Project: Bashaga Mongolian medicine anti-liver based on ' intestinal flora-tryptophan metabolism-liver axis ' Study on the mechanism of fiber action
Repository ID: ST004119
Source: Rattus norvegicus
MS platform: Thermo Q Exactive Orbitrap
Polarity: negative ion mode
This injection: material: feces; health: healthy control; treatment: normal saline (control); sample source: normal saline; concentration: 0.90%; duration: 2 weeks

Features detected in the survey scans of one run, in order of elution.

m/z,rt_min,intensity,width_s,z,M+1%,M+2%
595.2366,8.23,1.7e5,7,-,-,-
337.2387,8.23,1.0e5,13,-,-,-
622.2554,8.23,9.6e4,7,-,-,-
605.2652,8.23,8.5e4,7,-,-,-
523.3642,8.23,5.8e4,11,-,-,-
329.2156,8.23,5.3e4,24,-,-,-
134.8955,8.23,5.0e4,15,-,-,-
481.2596,8.23,5.0e4,15,-,-,-
453.3215,8.23,4.3e4,17,-,-,-
511.3082,8.23,4.0e4,17,-,-,-
465.3022,8.23,3.2e4,17,-,-,-
229.8740,8.23,3.0e4,22,-,-,-
197.9057,8.23,2.9e4,30,-,-,-
134.0461,8.23,2.4e4,37,-,-,-
117.0545,8.23,1.9e4,30,-,-,-
187.8499,8.23,1.8e4,22,-,-,-
760.5174,8.23,1.7e4,22,-,-,-
226.8292,8.23,1.4e4,15,-,-,-
401.2698,8.26,1.1e5,7,-,-,-
499.2683,8.26,4.1e4,15,-,-,-
544.2657,8.26,3.8e4,9,-,-,-
495.2787,8.26,3.6e4,15,-,-,-
299.9191,8.26,2.5e4,24,-,-,-
215.0016,8.26,1.8e4,22,-,-,-
610.3381,8.30,2.3e5,11,1,40,-
627.3287,8.30,8.9e4,13,-,-,-
552.3673,8.30,6.4e4,9,-,-,-
505.3535,8.30,5.5e4,61,1,22,-
445.3323,8.30,4.3e4,13,-,-,-
600.3096,8.30,3.7e4,9,-,-,-
576.2030,8.30,3.3e4,11,-,-,-
231.9432,8.30,3.1e4,41,-,-,-
143.8641,8.33,3.3e5,31,-,-,-
352.8536,8.33,1.8e5,67,-,-,-
391.2856,8.33,1.6e5,15,-,-,-
349.8671,8.33,1.5e5,13,-,-,-
625.4684,8.33,1.4e5,30,1,48,-
361.2752,8.33,1.4e5,11,-,-,-
521.2940,8.33,1.3e5,13,1,43,-
338.8588,8.33,1.2e5,78,-,-,-
243.1964,8.33,1.2e5,13,-,-,-
123.9008,8.33,1.1e5,113,-,-,-
252.9162,8.33,9.7e4,35,-,-,-
225.8969,8.33,9.4e4,48,-,-,-
159.8858,8.33,9.1e4,56,-,-,-
305.8606,8.33,7.7e4,91,-,-,-
263.8663,8.33,7.4e4,9,-,-,-
157.8619,8.33,6.9e4,37,-,-,-
309.8559,8.33,5.9e4,9,-,-,-
321.8721,8.33,5.5e4,33,-,-,-
494.7896,8.33,5.1e4,65,-,-,-
465.7865,8.33,4.4e4,26,-,-,-
185.9254,8.33,4.1e4,41,-,-,-
363.8758,8.33,4.0e4,24,-,-,-
348.8591,8.33,3.9e4,22,-,-,-
265.1480,8.33,3.8e4,13,-,-,-
586.3146,8.33,3.8e4,11,-,-,-
125.8978,8.33,3.6e4,26,-,-,-
344.8646,8.33,3.5e4,13,-,-,-
326.8465,8.33,3.5e4,24,-,-,-
304.8692,8.33,3.0e4,33,-,-,-
261.8510,8.33,2.6e4,11,-,-,-
172.8669,8.33,2.3e4,26,-,-,-
186.9330,8.33,1.2e4,15,-,-,-
188.8573,8.33,1.2e4,22,-,-,-
595.2887,8.37,3.4e5,11,1,25,-
674.3362,8.37,1.9e5,11,1,29,-
207.8361,8.37,1.8e5,37,-,-,-
247.8922,8.37,1.5e5,35,-,-,-
257.2121,8.37,1.3e5,9,-,-,-
125.8720,8.37,1.3e5,37,-,-,-
180.8988,8.37,1.3e5,171,-,-,-
452.3465,8.37,6.7e4,9,-,-,-
325.1843,8.37,6.4e4,76,-,-,-
161.8489,8.37,6.1e4,56,-,-,-
405.3008,8.37,5.9e4,11,-,-,-
259.8776,8.37,5.7e4,44,-,-,-
145.8612,8.37,4.7e4,22,-,-,-
298.7335,8.37,4.5e4,46,-,-,-
244.8844,8.37,4.3e4,41,-,-,-
355.8495,8.37,4.2e4,11,-,-,-
551.3952,8.37,4.1e4,72,-,-,-
293.7414,8.37,3.5e4,24,-,-,-
205.9226,8.37,3.2e4,67,-,-,-
129.0545,8.37,3.2e4,15,-,-,-
310.8643,8.37,2.9e4,24,-,-,-
343.8934,8.37,2.7e4,22,-,-,-
172.8627,8.37,2.2e4,33,-,-,-
475.3068,8.37,2.1e4,28,-,-,-
507.3174,8.41,2.6e5,15,1,27,-
456.0695,8.41,1.8e5,9,-,-,-
458.0665,8.41,1.7e5,9,-,-,-
395.1529,8.41,1.4e5,11,-,-,-
441.1582,8.41,1.3e5,9,-,-,-
127.8690,8.41,1.0e5,35,-,-,-
305.1759,8.41,5.4e4,13,-,-,-
525.3222,8.41,5.0e4,9,-,-,-
189.9308,8.41,4.2e4,54,-,-,-
227.9347,8.41,2.6e4,39,-,-,-
203.8443,8.41,2.2e4,20,-,-,-
553.3168,8.41,2.1e4,15,-,-,-
206.8239,8.41,2.0e4,20,-,-,-
179.9354,8.41,1.9e4,22,-,-,-
171.9096,8.41,1.8e4,13,-,-,-
200.8507,8.41,1.5e4,17,-,-,-
349.2748,8.44,3.3e5,7,-,-,-
290.8537,8.44,5.1e4,39,-,-,-
296.7364,8.44,3.5e4,37,-,-,-
227.8940,8.44,2.6e4,28,-,-,-
477.1387,8.44,2.4e4,15,-,-,-
208.8245,8.44,1.0e4,13,-,-,-
477.1948,8.48,2.5e5,7,-,-,-
450.2989,8.48,1.3e5,15,-,-,-
445.2573,8.48,1.3e5,9,-,-,-
441.2682,8.48,9.3e4,13,-,-,-
470.3126,8.48,7.8e4,9,1,34,-
453.3222,8.48,3.6e4,11,-,-,-
487.3432,8.48,2.4e4,15,-,-,-
102.9307,8.48,1.1e4,13,-,-,-
480.3096,8.52,1.7e5,9,-,-,-
533.2577,8.52,1.4e5,13,1,40,-
433.2957,8.52,1.0e5,9,-,-,-
554.3180,8.52,8.3e4,13,-,-,-
527.3032,8.52,5.4e4,24,-,-,-
467.2410,8.52,4.6e4,15,-,-,-
214.8588,8.52,3.1e4,11,-,-,-
157.9302,8.52,2.6e4,46,-,-,-
268.7790,8.52,2.2e4,24,-,-,-
619.4205,8.52,1.0e4,22,-,-,-
431.3166,8.55,2.0e5,9,1,25,-
257.2121,8.55,2.0e5,9,-,-,-
215.8680,8.55,1.7e5,35,-,-,-
217.8651,8.55,9.6e4,33,-,-,-
234.8555,8.55,6.9e4,24,-,-,-
269.9065,8.55,4.3e4,24,-,-,-
243.7903,8.55,4.0e4,22,-,-,-
159.8591,8.55,3.3e4,24,-,-,-
407.2804,8.55,2.9e4,26,-,-,-
627.4828,8.55,2.9e4,17,-,-,-
381.9601,8.55,1.1e4,22,-,-,-
116.9197,8.59,3.4e5,70,-,-,-
205.8391,8.59,2.0e5,37,-,-,-
232.8583,8.59,9.4e4,50,-,-,-
242.8872,8.59,8.8e4,35,-,-,-
371.2439,8.59,5.2e4,7,-,-,-
163.8459,8.59,4.9e4,37,-,-,-
721.5258,8.59,4.7e4,9,-,-,-
493.2630,8.59,4.6e4,15,-,-,-
142.8749,8.59,2.7e4,9,-,-,-
358.8415,8.59,2.6e4,20,-,-,-
192.9320,8.59,2.2e4,74,-,-,-
762.5322,8.59,2.1e4,13,-,-,-
395.1529,8.62,2.0e5,11,-,-,-
456.0696,8.62,1.9e5,9,-,-,-
458.0665,8.62,1.9e5,9,-,-,-
477.3585,8.62,1.9e5,9,1,30,-
424.1558,8.62,8.6e4,9,-,-,-
414.1273,8.62,7.9e4,9,-,-,-
460.0634,8.62,7.0e4,11,-,-,-
443.1587,8.62,6.2e4,20,-,-,-
329.2157,8.62,5.9e4,7,-,-,-
466.0982,8.62,4.6e4,11,-,-,-
535.3084,8.62,4.3e4,13,-,-,-
116.9230,8.62,3.9e4,20,-,-,-
429.3009,8.62,3.5e4,11,-,-,-
277.7700,8.62,3.3e4,26,-,-,-
389.9215,8.62,3.2e4,54,-,-,-
457.2962,8.62,2.8e4,17,-,-,-
130.0399,8.62,2.4e4,30,-,-,-
401.0884,8.62,2.2e4,20,-,-,-
507.3172,8.66,3.2e5,9,1,26,-
469.2571,8.66,1.1e5,22,1,26,-
442.1894,8.66,4.7e4,17,-,-,-
410.2527,8.66,4.2e4,19,-,-,-
463.3796,8.66,3.5e4,20,-,-,-
116.8935,8.66,2.0e4,35,-,-,-
189.8611,8.66,1.5e4,22,-,-,-
375.2903,8.70,3.9e5,9,-,-,-
538.1289,8.70,3.8e5,9,-,-,-
536.1321,8.70,3.6e5,9,-,-,-
647.3620,8.70,1.7e5,13,1,29,-
367.2466,8.70,1.0e5,9,-,-,-
120.8965,8.70,6.6e4,15,-,-,-
497.2919,8.70,5.5e4,15,-,-,-
347.2591,8.70,4.6e4,22,-,-,-
116.9315,8.70,4.2e4,30,-,-,-
499.3095,8.70,3.5e4,15,-,-,-
207.1021,8.70,3.2e4,28,-,-,-
117.0180,8.70,2.5e4,11,-,-,-
545.3332,8.73,4.0e5,9,-,-,-
118.9257,8.73,1.6e5,80,-,-,-
459.3120,8.73,9.3e4,11,-,-,-
459.3481,8.73,5.6e4,13,-,-,-
499.2681,8.73,4.8e4,11,-,-,-
463.3438,8.73,3.0e4,9,-,-,-
323.2593,8.73,3.0e4,11,-,-,-
279.7671,8.73,3.0e4,13,-,-,-
122.0235,8.73,1.9e4,17,-,-,-
537.3281,8.77,2.2e5,7,-,-,-
543.3692,8.77,1.7e5,9,-,-,-
337.1997,8.77,9.3e4,7,-,-,-
568.3621,8.77,8.6e4,9,-,-,-
249.1495,8.77,7.7e4,9,-,-,-
593.3696,8.77,7.2e4,13,-,-,-
316.7786,8.77,3.4e4,17,-,-,-
489.3589,8.77,2.8e4,19,-,-,-
115.9237,8.77,2.7e4,26,-,-,-
541.3202,8.77,2.5e4,9,-,-,-
171.9096,8.77,2.3e4,11,-,-,-
479.3377,8.81,2.0e5,11,1,28,-
250.1447,8.81,1.7e5,9,-,-,-
539.1714,8.81,3.9e4,11,-,-,-
580.3336,8.84,1.5e5,9,-,-,-
501.3201,8.84,6.8e4,9,-,-,-
507.2338,8.84,6.6e4,13,-,-,-
698.9097,8.84,4.5e4,41,-,-,-
533.3845,8.84,3.8e4,56,-,-,-
215.9935,8.84,2.8e4,19,-,-,-
447.1895,8.88,3.6e5,6,-,-,-
499.1094,8.88,3.4e5,13,-,-,-
434.1527,8.88,3.4e5,9,-,-,-
467.1717,8.88,2.8e5,9,-,-,-
397.1894,8.88,2.7e5,6,-,-,-
435.2338,8.88,2.7e5,9,-,-,-
545.1144,8.88,2.6e5,9,-,-,-
481.1701,8.88,2.6e5,15,-,-,-
444.1814,8.88,2.4e5,13,-,-,-
451.1428,8.88,2.3e5,9,-,-,-
433.2956,8.88,2.3e5,11,-,-,-
420.1549,8.88,2.1e5,13,-,-,-
440.1867,8.88,1.9e5,6,-,-,-
428.1870,8.88,1.7e5,9,-,-,-
451.3279,8.88,1.6e5,9,-,-,-
491.3379,8.88,1.5e5,9,-,-,-
461.3275,8.88,1.4e5,13,-,-,-
236.8168,8.88,1.3e5,37,-,-,-
436.1495,8.88,1.3e5,13,-,-,-
567.0962,8.88,1.1e5,6,-,-,-
471.3476,8.88,1.1e5,11,-,-,-
177.8438,8.88,1.0e5,11,-,-,-
623.4524,8.88,1.0e5,76,1,43,-
179.8409,8.88,9.4e4,17,-,-,-
492.1089,8.88,9.3e4,26,-,-,-
571.2887,8.88,9.3e4,13,-,-,-
461.1717,8.88,9.1e4,15,-,-,-
235.8196,8.88,8.9e4,26,-,-,-
562.1037,8.88,8.5e4,9,-,-,-
226.8299,8.88,7.0e4,17,-,-,-
557.3146,8.88,7.0e4,9,-,-,-
218.8245,8.88,6.9e4,19,-,-,-
451.1802,8.88,5.9e4,6,-,-,-
513.3197,8.88,5.6e4,9,-,-,-
515.1763,8.88,5.6e4,9,-,-,-
553.3147,8.88,5.5e4,13,-,-,-
496.1029,8.88,5.5e4,13,-,-,-
609.4727,8.88,5.2e4,15,-,-,-
232.8251,8.88,5.1e4,15,-,-,-
621.4366,8.88,5.1e4,54,-,-,-
241.7931,8.88,4.8e4,28,-,-,-
255.7907,8.88,4.8e4,17,-,-,-
796.5328,8.88,4.7e4,30,-,-,-
156.8647,8.88,4.1e4,15,-,-,-
237.8168,8.88,2.5e4,30,-,-,-
150.8885,8.91,3.8e5,11,-,-,-
118.8985,8.91,3.8e5,9,-,-,-
135.9698,8.91,3.6e5,13,-,-,-
155.8646,8.91,2.5e5,15,-,-,-
118.9257,8.91,2.0e5,41,-,-,-
120.8955,8.91,1.6e5,11,-,-,-
138.8889,8.91,1.5e5,11,-,-,-
152.8854,8.91,1.3e5,11,-,-,-
443.3167,8.91,1.3e5,9,-,-,-
169.8331,8.91,1.1e5,11,-,-,-
602.1989,8.91,1.0e5,9,-,-,-
182.9185,8.91,1.0e5,19,-,-,-
170.8866,8.91,7.6e4,11,-,-,-
494.1059,8.91,7.3e4,24,-,-,-
162.9127,8.91,6.8e4,9,-,-,-
160.9345,8.91,6.3e4,15,-,-,-
209.0661,8.91,6.2e4,15,-,-,-
154.8677,8.91,5.3e4,17,-,-,-
356.0473,8.91,5.0e4,15,-,-,-
603.4268,8.91,4.7e4,13,-,-,-
579.4261,8.91,2.0e4,43,-,-,-
174.9328,8.91,1.6e4,19,-,-,-
218.8759,8.95,3.9e5,11,-,-,-
595.2368,8.95,3.3e5,9,-,-,-
578.2464,8.95,2.4e5,9,-,-,-
631.2132,8.95,1.8e5,9,-,-,-
220.8725,8.95,1.5e5,11,-,-,-
213.8826,8.95,1.3e5,11,-,-,-
226.9088,8.95,1.2e5,56,-,-,-
167.8358,8.95,9.1e4,11,-,-,-
622.2553,8.95,9.0e4,7,-,-,-
191.8575,8.95,8.6e4,6,-,-,-
116.9314,8.95,7.7e4,19,-,-,-
244.8965,8.95,7.5e4,11,-,-,-
249.8918,8.95,6.8e4,9,-,-,-
148.9691,8.95,6.7e4,11,-,-,-
503.2100,8.95,6.7e4,9,-,-,-
215.8795,8.95,6.5e4,13,-,-,-
147.9619,8.95,5.9e4,13,-,-,-
197.9057,8.95,5.6e4,13,-,-,-
301.0333,8.95,5.4e4,11,-,-,-
228.9043,8.95,4.6e4,13,-,-,-
328.0521,8.95,4.2e4,15,-,-,-
171.9460,8.95,3.5e4,17,-,-,-
447.3117,8.98,9.7e4,7,-,-,-
329.0282,8.98,4.3e4,17,-,-,-
325.8539,8.98,3.2e4,17,-,-,-
199.8861,8.98,2.9e4,33,-,-,-
582.2334,8.98,2.8e4,13,-,-,-
591.3187,9.02,3.7e5,15,1,36,-
585.4156,9.02,5.8e4,7,-,-,-
253.7937,9.02,3.4e4,24,-,-,-
365.1402,9.02,2.7e4,17,-,-,-
583.4578,9.06,3.4e5,9,-,-,-
551.3436,9.06,2.5e5,11,1,32,-
389.2698,9.06,2.1e5,9,1,24,-
488.1554,9.06,8.1e4,9,-,-,-
293.2487,9.06,5.9e4,17,-,-,-
279.1965,9.06,5.8e4,17,-,-,-
482.7892,9.06,5.5e4,24,-,-,-
439.2861,9.06,5.1e4,7,-,-,-
246.8638,9.06,3.9e4,47,-,-,-
404.8462,9.06,3.2e4,37,-,-,-
355.8492,9.06,3.2e4,13,-,-,-
554.7189,9.06,3.1e4,13,-,-,-
149.9121,9.06,2.9e4,15,-,-,-
305.8608,9.06,2.3e4,20,-,-,-
413.2684,9.09,1.2e5,9,-,-,-
409.2960,9.09,1.0e5,11,-,-,-
538.3234,9.09,9.8e4,11,-,-,-
506.3249,9.09,7.9e4,9,-,-,-
257.2120,9.09,7.7e4,11,-,-,-
636.3489,9.09,6.9e4,9,-,-,-
501.3205,9.09,4.1e4,9,-,-,-
297.8271,9.09,3.9e4,11,-,-,-
335.8621,9.09,3.2e4,22,-,-,-
147.9409,9.09,3.1e4,47,-,-,-
498.7840,9.09,2.9e4,30,-,-,-
476.7761,9.09,2.3e4,13,-,-,-
323.8133,9.09,2.2e4,11,-,-,-
473.3273,9.13,2.5e5,13,-,-,-
401.2698,9.13,1.4e5,11,-,-,-
225.8969,9.13,7.0e4,20,-,-,-
249.8487,9.13,2.9e4,13,-,-,-
208.8244,9.13,2.6e4,22,-,-,-
417.9165,9.13,2.5e4,11,-,-,-
309.8564,9.13,2.0e4,11,-,-,-
507.3690,9.17,9.5e4,41,1,30,-
219.8449,9.17,8.4e4,41,-,-,-
216.8761,9.17,7.3e4,9,-,-,-
207.9306,9.17,6.8e4,24,-,-,-
209.8332,9.17,6.1e4,20,-,-,-
457.3325,9.17,5.3e4,9,-,-,-
259.8776,9.17,3.2e4,11,-,-,-
227.8941,9.17,3.0e4,15,-,-,-
127.0138,9.17,2.9e4,35,-,-,-
390.8702,9.17,2.8e4,24,-,-,-
261.8511,9.17,2.7e4,28,-,-,-
185.9254,9.17,2.6e4,28,-,-,-
465.7869,9.17,2.4e4,15,-,-,-
117.0180,9.17,2.3e4,26,-,-,-
529.3518,9.17,2.3e4,15,-,-,-
375.2906,9.20,3.4e5,11,-,-,-
297.2435,9.20,2.9e5,9,-,-,-
325.2748,9.20,2.3e5,11,1,26,-
458.0853,9.20,2.1e5,13,-,-,-
460.0823,9.20,2.0e5,13,-,-,-
426.1719,9.20,1.8e5,6,-,-,-
443.1739,9.20,1.6e5,6,-,-,-
469.3323,9.20,1.5e5,6,-,-,-
481.2572,9.20,7.4e4,20,-,-,-
482.1458,9.20,7.2e4,9,-,-,-
242.8871,9.20,7.2e4,22,-,-,-
473.3636,9.20,6.9e4,30,-,-,-
462.0796,9.20,5.8e4,7,-,-,-
627.4837,9.20,5.5e4,22,-,-,-
513.3205,9.20,4.5e4,17,-,-,-
511.2729,9.20,2.9e4,15,-,-,-
471.3112,9.20,2.6e4,11,-,-,-
170.8865,9.20,1.3e4,17,-,-,-
106.0398,9.24,2.0e5,20,-,-,-
535.2730,9.24,3.6e4,13,-,-,-
343.8935,9.24,3.1e4,47,-,-,-
145.0503,9.24,3.0e4,13,-,-,-
118.8985,9.27,2.1e5,11,-,-,-
467.3150,9.27,1.4e5,11,-,-,-
507.2338,9.27,1.0e5,15,-,-,-
494.3342,9.27,8.0e4,9,-,-,-
437.3271,9.27,6.9e4,15,-,-,-
469.3107,9.27,6.5e4,6,-,-,-
169.8330,9.27,5.6e4,13,-,-,-
116.9231,9.27,5.0e4,54,-,-,-
313.1115,9.27,4.9e4,11,-,-,-
573.4154,9.27,4.8e4,9,-,-,-
215.8797,9.27,2.6e4,13,-,-,-
247.8985,9.27,2.5e4,22,-,-,-
619.4210,9.27,1.5e4,24,-,-,-
